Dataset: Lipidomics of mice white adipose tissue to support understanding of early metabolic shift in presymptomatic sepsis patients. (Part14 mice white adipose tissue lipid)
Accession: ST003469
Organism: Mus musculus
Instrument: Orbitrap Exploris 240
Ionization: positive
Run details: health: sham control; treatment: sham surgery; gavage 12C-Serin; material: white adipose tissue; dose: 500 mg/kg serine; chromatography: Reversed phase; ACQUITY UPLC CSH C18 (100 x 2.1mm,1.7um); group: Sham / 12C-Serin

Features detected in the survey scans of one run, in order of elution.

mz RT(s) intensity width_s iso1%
890.319 876 4.9e5 4 57
203.086 876 4.6e5 4 -
917.720 876 3.9e5 11 -
723.626 876 2.1e5 4 -
790.588 876 2.0e5 9 -
835.723 876 1.5e5 5 -
908.552 876 1.5e5 13 -
521.327 876 1.4e5 13 -
850.251 876 1.4e5 30 -
590.550 876 1.3e5 9 -
576.535 876 1.3e5 11 -
701.193 876 1.3e5 5 137
716.521 876 1.2e5 10 -
356.909 876 1.2e5 21 -
980.594 876 1.2e5 28 -
914.780 877 9.7e5 4 67
1216.400 877 5.1e5 3 108
1229.401 877 4.9e5 4 104
919.735 877 3.9e5 5 -
1357.317 877 2.7e5 7 -
1352.119 877 2.3e5 3 84
969.831 877 2.3e5 8 -
543.340 877 1.8e5 20 -
778.916 877 1.7e5 7 77
858.718 877 1.6e5 7 -
897.666 877 1.5e5 11 -
739.548 877 1.5e5 6 -
759.901 877 1.3e5 7 -
964.710 877 1.2e5 11 -
865.689 878 4.5e5 7 -
759.565 878 2.8e5 5 -
940.795 878 2.7e5 8 76
1378.133 878 2.6e5 3 87
861.737 878 2.2e5 16 -
935.710 878 2.0e5 4 -
1359.312 878 1.6e5 16 -
1405.151 878 1.5e5 3 -
688.520 878 1.4e5 5 -
817.609 878 1.3e5 17 -
840.125 878 1.3e5 18 -
